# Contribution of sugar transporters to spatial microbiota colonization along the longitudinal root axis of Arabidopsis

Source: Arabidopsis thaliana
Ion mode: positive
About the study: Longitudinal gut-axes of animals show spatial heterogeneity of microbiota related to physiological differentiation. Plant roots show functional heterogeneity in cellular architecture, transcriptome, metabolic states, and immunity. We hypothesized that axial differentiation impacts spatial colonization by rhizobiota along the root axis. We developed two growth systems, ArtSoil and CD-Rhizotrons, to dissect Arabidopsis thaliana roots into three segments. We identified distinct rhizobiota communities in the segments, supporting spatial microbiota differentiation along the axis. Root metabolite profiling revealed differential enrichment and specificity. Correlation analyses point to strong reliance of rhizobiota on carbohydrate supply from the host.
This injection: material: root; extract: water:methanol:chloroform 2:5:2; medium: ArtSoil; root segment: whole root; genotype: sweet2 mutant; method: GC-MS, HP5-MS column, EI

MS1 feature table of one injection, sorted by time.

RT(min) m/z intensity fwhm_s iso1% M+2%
14.29 118.0 2.2e3 2 - -
14.29 203.0 2.0e3 4 - -
14.29 233.0 1.8e3 2 - -
14.29 229.0 1.8e3 2 - -
14.29 248.1 1.8e3 2 - -
14.29 188.0 3.2e3 3 - -
14.29 102.0 2.1e3 4 - -
14.29 259.1 1.7e3 2 - -
14.30 128.0 1.9e3 4 - -
14.31 333.1 1.8e3 6 - -
14.32 275.1 2.1e3 3 - -
14.33 160.0 1.9e3 2 - -
14.35 335.1 7.4e3 4 - -
14.35 257.0 4.1e3 5 - -
14.35 347.1 3.3e3 2 28 16
14.35 271.1 3.0e3 3 - -
14.35 83.0 2.4e3 6 - -
14.35 220.0 2.1e3 4 - -
14.36 192.0 1.9e3 3 - -
14.37 264.1 1.6e4 2 27 11
14.37 279.1 4.1e3 2 28 -
14.39 222.1 2.3e3 2 - -
14.39 221.1 8.2e3 2 - -
14.39 281.0 3.3e3 2 26 21
14.39 242.0 2.9e3 2 - -
14.39 159.0 2.6e3 2 - -
14.39 295.0 2.6e3 2 - -
14.39 336.1 2.2e3 2 - -
14.39 337.0 1.7e3 2 27 17
14.40 219.1 4.4e3 9 - -
14.40 243.1 4.1e3 2 - -
14.40 345.1 2.0e3 4 - -
14.40 307.1 2.2e3 2 - -
14.43 327.0 2.4e3 2 35 -
14.44 405.1 2.0e3 2 41 24
14.44 228.1 3.8e3 2 - -
14.46 241.1 2.1e3 2 - -
14.50 245.1 5.3e3 3 - -
14.51 316.1 1.1e4 2 26 -
14.51 157.0 1.5e4 2 - -
14.53 145.0 4.1e3 2 - -
14.53 242.0 3.2e3 2 - -
14.53 303.0 2.8e3 2 - -
14.53 215.0 2.3e3 3 - -
14.53 393.1 2.2e3 2 34 -
14.53 200.0 1.8e3 3 - -
14.53 82.0 1.8e3 2 - -
14.53 289.0 1.7e3 2 - -
14.53 89.0 1.5e4 2 11 -
14.53 263.1 1.4e4 2 29 16
14.53 256.1 6.2e3 2 - -
14.53 143.0 6.0e3 3 - -
14.53 174.0 5.7e3 3 - -
14.53 101.0 5.6e3 3 - -
14.53 84.0 5.3e3 2 - -
14.53 333.1 5.3e3 2 - -
14.53 230.1 5.1e3 2 - -
14.53 114.0 5.0e3 2 - -
14.53 177.0 4.4e3 2 - -
14.53 142.0 4.1e3 3 - -
14.53 332.1 3.4e3 3 - -
14.53 235.1 3.1e3 2 - -
14.53 150.0 2.8e3 3 - -
14.53 159.0 2.6e3 3 - -
14.53 233.1 2.2e3 2 - -
14.53 320.1 1.9e3 2 - -
14.53 300.1 1.8e3 2 - -
14.53 144.0 1.7e3 3 - -
14.54 335.2 1.5e4 2 35 17
14.54 201.1 1.2e4 2 - -
14.54 231.1 1.2e4 2 - -
14.54 291.1 1.1e4 2 - -
14.54 190.0 9.5e3 2 - -
14.54 202.1 9.3e3 2 - -
14.54 262.1 7.6e3 2 - -
14.54 175.0 7.6e3 2 20 -
14.54 221.1 7.2e3 2 25 19
14.54 216.1 6.5e3 2 - -
14.54 334.1 6.4e3 2 - -
14.54 163.0 6.2e3 2 - -
14.54 203.1 6.1e3 2 - -
14.54 244.1 5.9e3 2 - -
14.54 276.1 4.9e3 2 - -
14.54 288.1 4.6e3 3 - -
14.54 318.1 4.5e3 2 - -
14.54 319.1 4.2e3 3 - -
14.54 214.0 4.1e3 2 - -
14.54 330.1 3.9e3 2 - -
14.54 302.1 3.7e3 2 - -
14.54 232.0 3.5e3 2 - -
14.54 246.1 2.9e3 4 - -
14.54 158.0 2.8e3 4 - -
14.54 260.0 2.7e3 2 - -
14.54 128.0 2.6e3 2 - -
14.54 376.1 2.3e3 2 - -
14.54 186.0 2.2e3 2 - -
14.54 156.0 1.9e3 4 - -
14.54 88.0 1.8e3 2 - -
14.54 304.1 1.8e3 2 - -
14.54 350.1 3.8e3 2 - -
